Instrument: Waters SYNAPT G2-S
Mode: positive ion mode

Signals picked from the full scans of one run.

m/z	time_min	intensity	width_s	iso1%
716.5471	17.79	4.8e2	69	-
806.7234	17.79	4.6e2	54	-
745.5436	17.79	4.4e2	37	-
455.3390	17.79	3.8e2	34	-
371.3289	17.87	7.7e2	24	-
696.4352	17.87	7.4e2	147	-
369.4289	17.87	6.3e2	103	-
207.1493	17.87	5.0e2	127	-
194.1185	17.87	4.8e2	37	-
459.2769	17.93	1.1e3	82	-
520.3295	17.93	1.0e3	221	-
297.2172	17.93	9.6e2	185	-
815.6413	17.93	9.0e2	37	-
810.7564	17.93	6.9e2	36	-
740.4581	17.93	6.4e2	111	-
224.1282	17.93	6.4e2	57	-
264.1968	17.93	6.1e2	41	-
780.1404	17.93	5.6e2	29	-
318.2784	17.93	5.5e2	143	-
285.2907	17.93	5.0e2	29	-
563.5023	17.93	4.8e2	49	-
546.3997	17.93	4.4e2	69	-
817.6773	17.93	3.8e2	32	-
836.5966	17.93	3.6e2	20	-
283.2628	17.99	1.0e3	209	-
184.1701	17.99	6.4e2	78	-
526.4288	17.99	6.1e2	189	-
614.4820	17.99	6.1e2	78	-
151.0974	17.99	5.5e2	127	-
267.2076	17.99	5.4e2	201	-
324.2015	17.99	5.2e2	25	-
835.5898	17.99	4.2e2	34	-
579.5347	18.07	6.8e2	91	-
222.0849	18.07	6.4e2	61	-
820.7444	18.07	5.4e2	62	-
279.2055	18.07	5.3e2	81	-
838.2412	18.07	5.2e2	44	-
391.3405	18.07	4.8e2	54	-
837.7673	18.07	4.6e2	37	-
694.6296	18.07	4.5e2	94	-
281.1839	18.07	4.3e2	29	-
608.3913	18.13	1.0e3	25	-
824.7682	18.13	9.7e2	44	-
634.4512	18.13	7.2e2	57	-
821.7372	18.13	5.5e2	37	-
211.1809	18.13	5.4e2	66	-
746.5583	18.13	5.2e2	74	-
202.1806	18.13	4.3e2	34	-
551.5065	18.21	1.2e3	25	-
225.1961	18.21	7.9e2	147	-
380.2968	18.21	7.3e2	32	-
834.7513	18.21	6.6e2	57	-
784.4886	18.21	6.4e2	115	-
280.1887	18.21	6.2e2	66	-
512.4191	18.21	6.0e2	45	-
841.6560	18.21	5.3e2	54	-
416.0363	18.27	1.1e3	118	-
519.1372	18.27	1.1e3	275	-
838.2281	18.27	7.7e2	103	-
407.3354	18.27	7.1e2	172	-
349.3291	18.27	6.7e2	135	-
520.1404	18.27	6.6e2	37	-
839.6206	18.27	4.1e2	37	-
297.2971	18.27	4.0e2	32	-
370.3862	18.27	4.0e2	49	-
228.2689	18.27	3.8e2	41	-
181.1585	18.27	3.7e2	78	-
341.3519	18.35	1.0e3	155	-
239.1483	18.35	8.9e2	192	-
665.4544	18.35	8.8e2	81	-
328.2088	18.35	7.9e2	62	-
813.6238	18.35	6.7e2	29	-
262.1794	18.35	6.0e2	86	-
325.3262	18.35	5.9e2	24	-
672.5224	18.35	5.9e2	155	-
551.3209	18.35	4.9e2	32	-
213.2408	18.35	4.8e2	78	-
240.2062	18.35	3.9e2	57	-
237.1593	18.41	1.1e3	169	-
206.1175	18.41	1.1e3	192	-
182.1919	18.41	9.8e2	32	-
409.1791	18.41	9.1e2	57	-
380.2926	18.41	8.9e2	196	-
179.1184	18.41	7.7e2	106	-
261.1958	18.41	7.4e2	172	-
324.9859	18.41	5.4e2	49	-
533.3431	18.41	5.3e2	90	-
707.1358	18.41	5.3e2	34	-
821.7473	18.41	5.1e2	36	-
690.2027	18.41	4.5e2	54	-
666.5965	18.41	4.1e2	86	-
344.2973	18.41	3.9e2	25	-
307.2011	18.47	1.1e3	99	-
792.6670	18.47	1.0e3	115	-
689.1868	18.47	9.5e2	78	-
829.6565	18.47	5.9e2	98	-
477.3058	18.47	5.0e2	29	-
198.1852	18.47	4.3e2	49	-
261.1929	18.47	4.0e2	29	-
252.1947	18.47	3.9e2	54	-
137.1077	18.47	3.6e2	34	-
787.5966	18.55	8.2e2	53	-
158.1542	18.55	7.8e2	245	-
277.1868	18.55	7.6e2	29	-
751.5215	18.55	7.5e2	147	-
831.6865	18.55	6.8e2	66	-
482.4035	18.55	5.2e2	57	-
118.0658	18.55	4.8e2	103	-
265.0193	18.55	4.6e2	37	-
490.0526	18.55	4.0e2	37	-
267.9976	18.55	3.8e2	37	-
539.1608	18.61	1.1e3	177	-
178.1220	18.61	1.1e3	79	-
327.0772	18.61	7.1e2	98	-
358.0671	18.61	6.2e2	74	-
309.1845	18.61	6.0e2	32	-
790.5854	18.61	5.2e2	44	-
796.7452	18.61	4.8e2	45	-
105.0339	18.61	4.7e2	90	-
195.1124	18.61	4.6e2	41	-
697.6507	18.61	4.2e2	29	-
388.2526	18.69	8.3e2	201	-
644.4909	18.69	7.7e2	201	-
325.2108	18.69	7.0e2	278	-
782.7195	18.69	7.0e2	93	-
760.5786	18.69	6.3e2	41	-
180.1025	18.69	5.5e2	57	-
780.6992	18.69	5.1e2	71	-
686.5441	18.69	4.3e2	20	-
335.1662	18.69	4.0e2	34	-
311.2078	18.75	7.5e2	57	-
347.3134	18.75	7.3e2	106	-
803.6482	18.75	6.7e2	90	-
432.2746	18.75	5.9e2	37	-
162.0916	18.75	5.4e2	181	-
652.4100	18.83	1.0e3	83	-
786.6067	18.83	1.0e3	64	-
212.1644	18.83	8.1e2	274	-
796.7276	18.83	8.1e2	74	-
621.3939	18.83	7.0e2	98	-
520.1360	18.83	7.0e2	74	-
540.4437	18.83	6.5e2	147	-
614.4843	18.83	6.2e2	90	-
220.1695	18.83	6.1e2	263	-
644.4502	18.83	5.8e2	41	-
485.3499	18.83	4.1e2	41	-
125.0600	18.83	3.1e2	29	-
199.1806	18.89	1.1e3	135	-
689.2095	18.89	1.1e3	61	-
782.1422	18.89	9.4e2	74	-
299.1613	18.89	6.6e2	73	-
752.6376	18.89	6.4e2	324	-
577.5124	18.89	5.7e2	36	-
164.1071	18.89	5.6e2	66	-
178.1437	18.89	5.4e2	41	-
659.4759	18.89	5.2e2	57	-
844.6771	18.89	5.2e2	37	-
690.1937	18.89	5.0e2	57	-
225.1588	18.89	4.1e2	25	-
612.5033	18.89	4.0e2	45	-
127.0738	18.89	3.4e2	24	-
210.1581	18.95	1.2e3	62	-
371.3253	18.95	1.0e3	160	-
707.1369	18.95	9.5e2	36	-
815.6513	18.95	7.6e2	20	-
308.2326	18.95	7.1e2	148	-
793.6681	18.95	6.8e2	139	-
256.2631	18.95	6.8e2	86	-
693.1739	18.95	6.3e2	103	-
285.2888	18.95	4.7e2	98	-
198.1847	18.95	4.6e2	44	-
234.1849	19.03	7.9e2	225	-
841.6653	19.03	6.9e2	90	-
740.4609	19.03	6.4e2	57	-
457.2687	19.03	5.7e2	54	-
230.1393	19.03	4.5e2	37	-
194.1174	19.03	4.3e2	29	-
432.2794	19.09	9.5e2	69	-
207.1857	19.09	7.0e2	152	-
801.6239	19.09	5.4e2	29	-
279.2068	19.09	5.2e2	37	-
759.5684	19.09	4.8e2	37	-
349.3239	19.09	4.4e2	29	-
151.1228	19.09	4.1e2	24	-
678.4693	19.09	3.8e2	37	-
241.2715	19.17	1.1e3	243	-
124.0878	19.17	1.1e3	99	-
277.1909	19.17	1.1e3	160	-
153.1388	19.17	1.0e3	139	-
290.1752	19.17	6.9e2	98	-
389.3952	19.17	6.3e2	221	-
340.3933	19.17	5.9e2	115	-
328.2039	19.17	5.0e2	37	-
521.4547	19.17	4.3e2	61	-
427.3875	19.23	1.2e3	176	-
182.1902	19.23	1.1e3	135	-
824.7579	19.23	7.1e2	25	-
673.3368	19.23	5.6e2	36	-
428.3708	19.23	5.5e2	46	-
814.6189	19.23	4.9e2	91	-
